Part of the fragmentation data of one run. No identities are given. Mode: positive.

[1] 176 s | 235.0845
strong (>30%): 233.0786 235.0851
medium (5-30%): 105.0304
weak (<5%): 149.0539 182.9778

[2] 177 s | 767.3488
strong (>30%): 519.1983 767.3485
medium (5-30%): 343.1667 520.2020 591.3185 642.2668 765.3317
weak (<5%): 344.1723 643.2717 765.4130

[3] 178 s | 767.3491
strong (>30%): 343.1675 519.1979 765.3326 767.3490
medium (5-30%): 344.1700 520.2032 589.3090 590.3039 591.3187 592.3208

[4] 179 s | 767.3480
strong (>30%): 343.1664 519.1967 591.3168 767.3489
medium (5-30%): 344.1697 520.2034 589.3024 592.3203 765.3329 765.4112

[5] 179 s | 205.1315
strong (>30%): 205.1329
medium (5-30%): 124.1108 128.9898 144.0470 168.1109 178.1207 188.0716
weak (<5%): 105.0317 175.1448

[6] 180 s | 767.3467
strong (>30%): 343.1658 519.1964 591.3138 765.3331 767.3467
medium (5-30%): 344.1715 466.2310 520.2032 589.3043 592.3201

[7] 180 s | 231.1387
strong (>30%): 88.0356 95.0843 127.0197 162.1124 171.1225 187.1109 213.1111
medium (5-30%): 145.0698 183.1279 204.1304

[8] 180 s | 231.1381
strong (>30%): 85.0242 87.0229 88.0365 106.0022 143.0940 160.9891 162.1136 171.1258 209.0629 231.1415

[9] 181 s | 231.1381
strong (>30%): 83.0838 85.0240 85.0969 86.9871 88.0314 105.0002 162.1125 187.1194 204.1203 208.1360

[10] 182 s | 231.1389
strong (>30%): 85.0257 105.0343 162.1121 165.0662 176.9299 179.1449 200.1196
medium (5-30%): 95.0785 142.0385 145.0664

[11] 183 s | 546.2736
strong (>30%): 337.1063
medium (5-30%): 233.0778 269.1469 337.2527 382.0883 412.2895 413.2769 442.3988 454.1530
weak (<5%): 407.2032

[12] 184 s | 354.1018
strong (>30%): 274.1455 354.1033
medium (5-30%): 189.0552 190.0584 190.9794 249.0394 275.1512 284.1365 314.1153 352.2141

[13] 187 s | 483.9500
strong (>30%): 105.0296 289.2185 297.1895 305.1427 307.0830 310.1444 481.2630 482.1851 482.2693 482.3026

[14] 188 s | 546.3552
strong (>30%): 337.1046 546.3551
medium (5-30%): 233.0763 338.1110 412.2799 428.2877 492.3293 510.3279 528.3401 543.3041

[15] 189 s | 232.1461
strong (>30%): 86.9873 104.9975 209.1432
medium (5-30%): 85.0238 144.0991 162.1103 181.1585 210.1445 224.1356 232.1466

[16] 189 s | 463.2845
strong (>30%): 463.2849
medium (5-30%): 130.0428 130.0811 148.0594 166.0712 188.1000 283.1912 284.1986 353.0958
weak (<5%): 149.0559

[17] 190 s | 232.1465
strong (>30%): 86.9875 104.9974 209.1449
medium (5-30%): 85.0231 101.0363 145.0583 173.1306 197.0143 213.1195 224.1372

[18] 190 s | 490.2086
strong (>30%): 201.0927 229.0869 314.1751 315.1803 366.1462 490.2140
medium (5-30%): 112.0727 303.1719 445.1215 488.0536

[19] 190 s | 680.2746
strong (>30%): 337.1064 365.1363
medium (5-30%): 206.1165 278.1218 322.1122 329.1901 331.2010 332.2067 366.1332 367.1397

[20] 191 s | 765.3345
strong (>30%): 587.2814 589.3033 640.2507 641.2498 763.3163 765.3367
medium (5-30%): 464.2160 465.2212 466.2298 590.3176

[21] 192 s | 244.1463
strong (>30%): 85.0251 88.0359 162.1123 197.1356 236.1351
medium (5-30%): 83.0821 87.0227 95.0803 156.1012 221.1448

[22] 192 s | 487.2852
strong (>30%): 487.2846
medium (5-30%): 144.1007 299.1395 307.1965 366.1481 426.2701
weak (<5%): 157.0518 170.1135 280.1283 485.2638

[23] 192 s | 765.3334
strong (>30%): 640.2497 641.2479 763.3099 765.3282
medium (5-30%): 463.2109 464.2049 589.3030 590.3102 638.2308 639.2384

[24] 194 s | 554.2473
strong (>30%): 554.2462
medium (5-30%): 353.1249 454.2977
weak (<5%): 85.0355 256.0056 337.1069 354.1805 355.0077 441.2098 552.2374

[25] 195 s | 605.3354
strong (>30%): 357.1802 605.3356
medium (5-30%): 301.1566 303.1325 303.1730 337.1176 358.1924 480.2563 481.2529 603.3240

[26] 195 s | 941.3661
strong (>30%): 299.1367 475.1726 640.2519 937.3109 941.3575
medium (5-30%): 300.1419 477.1847 583.2646 816.2797 939.3472

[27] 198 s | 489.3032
strong (>30%): 489.3014
medium (5-30%): 122.0250 213.9729 288.1439 309.2015 393.1414 426.1321 428.2753 443.1406
weak (<5%): 299.1338

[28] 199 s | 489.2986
strong (>30%): 489.2969
medium (5-30%): 261.1109 285.8847 299.1399 314.1762 341.1228 391.0829 447.2717 464.9184 487.5490

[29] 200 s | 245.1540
strong (>30%): 85.0245 86.9874 104.9975 162.1140 199.1530
medium (5-30%): 88.0338 95.0816 145.0641 222.1513 245.1528

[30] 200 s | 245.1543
strong (>30%): 85.0260 86.9862 88.0360 104.9980 162.1118 199.1575 222.1522 245.1553
medium (5-30%): 81.0673 214.1395

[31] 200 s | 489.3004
strong (>30%): 489.3008
medium (5-30%): 309.2064
weak (<5%): 180.1024 261.1084 281.2271 286.1864 299.1439 310.2121 314.1724 402.2576

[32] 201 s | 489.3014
strong (>30%): 489.2979
medium (5-30%): 309.2098
weak (<5%): 121.1066 263.9575 299.1434 356.2651 371.2646 373.2747 391.1779 486.2131

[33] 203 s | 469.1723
strong (>30%): 293.1407 299.1398
medium (5-30%): 85.0217 141.0166 159.0281 261.1104 286.1313 300.1449 372.1538 466.1974

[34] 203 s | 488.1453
strong (>30%): 287.1373 299.1421
medium (5-30%): 261.1122 288.1386 307.0850 325.0919 343.0971 344.0980 355.0965 361.1122

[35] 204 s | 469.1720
strong (>30%): 261.1113 293.1389 299.1399
medium (5-30%): 284.1359 286.1303 300.1426 363.1456 412.2814 430.3005 466.1902

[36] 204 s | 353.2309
strong (>30%): 353.2328
medium (5-30%): 137.0927 191.0850 211.9796 233.1009 276.1528 295.0818 313.0897 337.1587 351.2119

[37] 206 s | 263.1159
strong (>30%): 261.1117 263.1175

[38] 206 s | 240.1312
strong (>30%): 163.0746
medium (5-30%): 105.0304 117.0880 164.0791

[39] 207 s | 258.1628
strong (>30%): 86.9891 125.1227 144.0981 162.1116 163.0736 163.1157 168.0671 173.0571 225.1231 245.1068

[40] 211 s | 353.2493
strong (>30%): 271.1691 353.2517
medium (5-30%): 143.0848 227.1654 235.1454 245.1543 253.1565 285.1863 342.1648 351.2100

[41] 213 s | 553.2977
strong (>30%): 553.2964
medium (5-30%): 144.1014 188.1154 264.1285 331.1913 493.1318 502.3022 545.6805 551.3086
weak (<5%): 229.1629

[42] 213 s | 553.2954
strong (>30%): 553.2968
medium (5-30%): 223.1114 274.1131 349.2195 351.1256 424.1042 503.3058 504.3125 551.3236 551.3910

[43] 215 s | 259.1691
strong (>30%): 85.0240 144.0993 162.1155 214.1204 228.1589 230.1348 236.1658 237.1752 244.1561 253.1379

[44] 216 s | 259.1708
strong (>30%): 85.0224 95.0475 130.0880 162.1144 180.1061 217.1106 218.0389 242.1569 244.1495 259.1704

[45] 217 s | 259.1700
strong (>30%): 85.0252 104.9984 162.1122 204.1437 227.1822 229.0438 251.1623
medium (5-30%): 215.1434 228.1623 240.0869

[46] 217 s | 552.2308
strong (>30%): 493.1917 511.1974 529.2136 530.2155
medium (5-30%): 357.2819 395.2244 413.2405 494.1999 512.2074 547.2276

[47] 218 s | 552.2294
strong (>30%): 413.2356 511.2005 516.3136 529.2156 534.3215
medium (5-30%): 357.2798 395.2925 493.1934 518.3262 530.2156

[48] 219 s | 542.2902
strong (>30%): 162.1108
medium (5-30%): 155.0702 160.1082 163.1105 230.0589 335.1869 351.1807 451.3184 469.3351 483.2137

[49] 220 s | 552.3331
strong (>30%): 357.2797 534.3296 552.3281
medium (5-30%): 257.2298 395.3019 498.3077 516.3139 529.2160 530.2184 533.2939

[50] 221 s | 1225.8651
strong (>30%): 355.2644 373.2750 817.5812 818.5847
medium (5-30%): 356.2680 374.2780 391.2842 799.5706 800.5743 819.5883

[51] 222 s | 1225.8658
strong (>30%): 373.2745 817.5812 818.5848
medium (5-30%): 355.2638 356.2705 374.2765 391.2839 799.5727 800.5752 819.5900

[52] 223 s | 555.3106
strong (>30%): 555.3083
medium (5-30%): 161.1329 317.2271 333.2071 335.2429 355.2625 503.2811
weak (<5%): 190.1659 203.1778 290.1217

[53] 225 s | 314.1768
strong (>30%): 112.0733 149.0578 229.0874 314.1735
medium (5-30%): 141.0708 150.0631 169.0664 180.1029 201.0927 230.0890

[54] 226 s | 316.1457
strong (>30%): 149.0583
medium (5-30%): 150.0600 180.1015
weak (<5%): 105.0264 289.1251

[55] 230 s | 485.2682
strong (>30%): 162.1118 426.1910 485.2670
medium (5-30%): 163.1155 427.2012
weak (<5%): 85.0293 264.1172 428.1912 482.2996

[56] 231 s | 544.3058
strong (>30%): 162.1120 485.2295
medium (5-30%): 141.0565 163.1163 233.0741 337.1051 506.3304 541.2849 542.2755 544.3043

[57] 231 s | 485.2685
strong (>30%): 162.1118
medium (5-30%): 163.0701 163.1136 273.1882 300.1236 426.1964 427.2084 466.4980 483.2834 485.2756

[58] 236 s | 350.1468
strong (>30%): 240.1207 320.1383 332.1412 350.1443
medium (5-30%): 137.0241 241.1267 308.1331 309.1412 311.1282 341.1410

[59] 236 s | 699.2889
strong (>30%): 699.2841
medium (5-30%): 238.1087 299.1380 503.2439 562.2621 563.2676 639.0731 683.3124 697.4353
weak (<5%): 168.0451

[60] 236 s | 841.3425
strong (>30%): 841.3415
medium (5-30%): 337.0989 419.2294 470.0467 472.0685 500.1658 666.5064 781.3068 835.7853 839.4614

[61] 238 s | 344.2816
strong (>30%): 163.0726 344.2819
medium (5-30%): 85.0246 105.0321 150.0900 164.0754 248.8473 283.9950 285.2051 286.2076

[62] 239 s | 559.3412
strong (>30%): 559.3361
medium (5-30%): 138.0969 146.0945 286.1447 346.9981 358.1769 450.1163 497.2903 515.3583 557.3236

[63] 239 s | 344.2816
strong (>30%): 163.0755 344.2833
medium (5-30%): 105.0302 121.0727 123.0446 164.0733 232.2288 284.1736 286.2153 301.2099

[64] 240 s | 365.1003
strong (>30%): 365.1015
medium (5-30%): 99.0824 180.9909 185.1161 211.0927 242.1275 310.1479 363.2097
weak (<5%): 191.0856 363.1025

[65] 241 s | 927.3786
strong (>30%): 927.3814
medium (5-30%): 97.0617 221.1301 223.1478 299.1315 579.0637 625.8275 648.6402 669.3320 868.3589

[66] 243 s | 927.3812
strong (>30%): 927.3828
medium (5-30%): 227.1473 282.2021 658.7816 687.3387 692.1542 807.3445 860.7643 867.3596 923.4629

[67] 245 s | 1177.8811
strong (>30%): 357.2806 785.5923
medium (5-30%): 358.2839 375.2900 376.2965 786.5959
weak (<5%): 749.5694 787.5984

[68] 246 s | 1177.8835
strong (>30%): 357.2805 785.5919
medium (5-30%): 358.2823 375.2919 376.2939 786.5977
weak (<5%): 393.3022

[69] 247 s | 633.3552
strong (>30%): 633.3571
medium (5-30%): 321.1023 337.1127 437.2773 457.3344
weak (<5%): 129.0546 130.0858 229.1889 563.3732 631.4309

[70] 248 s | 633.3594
strong (>30%): 633.3588
medium (5-30%): 209.1222 239.1138 321.2024 412.2779 416.7945 436.2681 437.3426 589.2740 631.4122

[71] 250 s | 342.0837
strong (>30%): 105.0312 149.0588 283.0280
medium (5-30%): 150.0629 163.0760 239.0045 265.0168 284.0288 340.1120 342.0847

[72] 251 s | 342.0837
strong (>30%): 105.0313 149.0590 283.0268
medium (5-30%): 150.0631 163.0738 238.9994 265.0161 284.0328 340.1105 342.0832

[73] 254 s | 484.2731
strong (>30%): 299.2570 312.2534
medium (5-30%): 88.0358 169.0382 201.1407 300.2624 379.2206 466.2544 482.3034 484.2674

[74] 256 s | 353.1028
strong (>30%): 233.0790 353.1025
medium (5-30%): 179.0317 234.0823 299.0912 351.2155

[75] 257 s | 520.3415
strong (>30%): 184.0721 520.3436
medium (5-30%): 104.1046 258.1089 337.2766 359.1910 490.3196 502.3517 505.3528 517.2301

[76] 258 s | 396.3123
strong (>30%): 396.3115
medium (5-30%): 85.0259 155.0649 161.1322 225.0397 273.1072 285.1874 337.1075 345.1868 367.1616

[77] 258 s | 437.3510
strong (>30%): 437.3506
medium (5-30%): 158.0900 383.3312 384.3370 401.3445
weak (<5%): 116.0659 175.1233 402.3535 419.3547 420.3312

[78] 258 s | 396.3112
strong (>30%): 396.3155
medium (5-30%): 85.0261 97.0974 135.1147 205.1156 281.9251 316.9885 337.2408 338.1149 379.3113

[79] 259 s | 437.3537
strong (>30%): 437.3502
medium (5-30%): 171.0394 180.9827 187.0624 262.9289 383.3278 384.3377 401.3370 402.3388 426.5188

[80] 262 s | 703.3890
strong (>30%): 703.3876
medium (5-30%): 365.1405 389.0750 590.9279 683.3858
weak (<5%): 158.9855 404.8153 539.6951 645.0168 701.4512

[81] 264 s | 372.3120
strong (>30%): 372.3136
medium (5-30%): 85.0222 86.0302 127.0392 149.0655 292.2348 307.9995 350.2003 355.2633 357.7437

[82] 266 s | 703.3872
strong (>30%): 703.3865
medium (5-30%): 299.1352 301.1518 400.6737 479.2351 531.6056 602.2167 644.0133 683.6354 700.3851

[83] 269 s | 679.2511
strong (>30%): 337.1048 365.1371
medium (5-30%): 338.1078 366.1401

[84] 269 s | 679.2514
strong (>30%): 337.1060 365.1371
medium (5-30%): 338.1103 366.1383

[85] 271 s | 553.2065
strong (>30%): 553.2050
medium (5-30%): 333.0968 550.3402 550.5663 551.3491 551.3918
weak (<5%): 166.0931 397.1256 540.8219 549.8486

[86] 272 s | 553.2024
strong (>30%): 553.2036
medium (5-30%): 133.0843 177.1096 333.0931 550.3825 551.3291 551.6553
weak (<5%): 149.0563 337.1059 551.5806

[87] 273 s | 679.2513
strong (>30%): 337.1045 365.1379
medium (5-30%): 338.1101 366.1399

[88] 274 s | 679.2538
strong (>30%): 337.1049 365.1378
medium (5-30%): 338.1096 366.1410
weak (<5%): 367.1433

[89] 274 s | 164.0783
strong (>30%): 105.0310 164.0771
medium (5-30%): 106.0327

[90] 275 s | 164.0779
strong (>30%): 105.0310 164.0780
medium (5-30%): 106.0347

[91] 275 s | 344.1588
strong (>30%): 163.0749
medium (5-30%): 105.0313 164.0780

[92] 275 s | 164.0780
strong (>30%): 105.0308 164.0775
medium (5-30%): 106.0339

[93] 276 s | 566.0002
strong (>30%): 565.9972
medium (5-30%): 133.0848 495.2615 563.9885 564.3273
weak (<5%): 85.0952 121.0671 155.0987 232.1236 270.1469

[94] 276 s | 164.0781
strong (>30%): 105.0312
medium (5-30%): 106.0355 164.0788

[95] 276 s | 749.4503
strong (>30%): 749.4470
medium (5-30%): 89.0568 133.0854 177.1121 746.9662 747.4675
weak (<5%): 131.0697 166.0881 221.1369 247.2054

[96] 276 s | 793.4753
strong (>30%): 793.4731
medium (5-30%): 133.0842 177.1132 790.9923 791.4901
weak (<5%): 89.0549 188.1086 243.1536 365.1385 782.9863

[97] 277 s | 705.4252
strong (>30%): 365.1373
medium (5-30%): 366.1406 705.4211

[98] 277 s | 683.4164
strong (>30%): 683.4077
medium (5-30%): 133.0845 177.1121 338.1110 365.1375 366.1410 680.9294 681.4327
weak (<5%): 337.1075 367.1414

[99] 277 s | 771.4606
strong (>30%): 771.4601
medium (5-30%): 768.9859 769.4841
weak (<5%): 89.0564 133.0886 188.1055 243.1518 291.2307 760.9748 768.4568

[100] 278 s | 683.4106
strong (>30%): 683.4088
medium (5-30%): 365.1362 366.1414 680.9328 681.4314
weak (<5%): 89.0568 133.0823 177.1118 221.1364 337.1079

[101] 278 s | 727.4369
strong (>30%): 727.4348
medium (5-30%): 133.0849 724.9568 725.4578
weak (<5%): 144.0755 177.1130 247.2023 291.2283 495.2675 716.9501

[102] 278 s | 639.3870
strong (>30%): 639.3823
medium (5-30%): 133.0847 177.1115 636.9070 637.4042
weak (<5%): 89.0569 144.0738 199.1257 291.2309 636.3762

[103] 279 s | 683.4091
strong (>30%): 683.4075
medium (5-30%): 680.9312 681.4302
weak (<5%): 89.0569 133.0838 177.1110 291.2348 365.1380 366.1383 680.4038

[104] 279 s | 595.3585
strong (>30%): 595.3572
medium (5-30%): 593.3793
weak (<5%): 133.0871 177.1117 221.1442 247.2062 291.2317 584.8672 592.3426 592.8748

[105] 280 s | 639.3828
strong (>30%): 639.3834
medium (5-30%): 133.0848 636.9045 637.4069
weak (<5%): 89.0569 177.1165 221.1456 291.2310 339.1585 636.3735

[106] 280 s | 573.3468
strong (>30%): 573.3419
medium (5-30%): 133.0852
weak (<5%): 89.0569 177.1126 221.1387 247.2046 291.2346 562.8533 570.8635 571.3654

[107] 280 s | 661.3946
strong (>30%): 661.3953
medium (5-30%): 133.0829 658.9192 659.4153
weak (<5%): 144.0775 165.0899 243.1554 365.1391 423.1987 659.0616

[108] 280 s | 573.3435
strong (>30%): 573.3436
medium (5-30%): 571.3649
weak (<5%): 85.0984 89.0576 133.0836 165.0896 177.1109 291.2316 570.3359 570.8689

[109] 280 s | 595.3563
strong (>30%): 595.3564
medium (5-30%): 133.0854 302.1594 593.3792
weak (<5%): 85.0987 89.0523 121.0646 155.0992 247.2150 592.8742

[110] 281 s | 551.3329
strong (>30%): 551.3312
medium (5-30%): 133.0818
weak (<5%): 89.0553 165.0901 177.1135 247.2064 548.3295 548.3868 548.8570 549.3249

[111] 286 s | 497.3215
strong (>30%): 497.3202
medium (5-30%): 89.0574 133.0848
weak (<5%): 85.0979 155.0984 177.1135 395.2284 486.3220 494.3102 495.3138

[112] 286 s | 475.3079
strong (>30%): 473.3457 475.3065

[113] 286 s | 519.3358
strong (>30%): 517.3723 519.3315

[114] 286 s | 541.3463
strong (>30%): 541.3461
medium (5-30%): 89.0557 177.1101 253.1348
weak (<5%): 117.0893 133.0845 166.0895 327.2160 539.3641 539.4132

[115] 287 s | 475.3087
strong (>30%): 473.3458 475.3076
medium (5-30%): 133.0842

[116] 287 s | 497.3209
strong (>30%): 497.3209
medium (5-30%): 133.0844 177.1134
weak (<5%): 85.0980 89.0572 102.0655 486.3294 494.3136 494.8213 495.3831

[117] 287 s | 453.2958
strong (>30%): 453.2935
weak (<5%): 85.0974 89.0559 99.1135 113.1189 133.0844 155.0996 177.1107 221.1384 450.7886

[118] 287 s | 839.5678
strong (>30%): 839.5684
weak (<5%): 178.1182 537.2985 583.4202 751.5013 835.6110 836.6207 837.5534 837.6253

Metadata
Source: Homo sapiens
Mass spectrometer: maXis
Material: feces
Clinical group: healthy
Title: DrugMetabolism
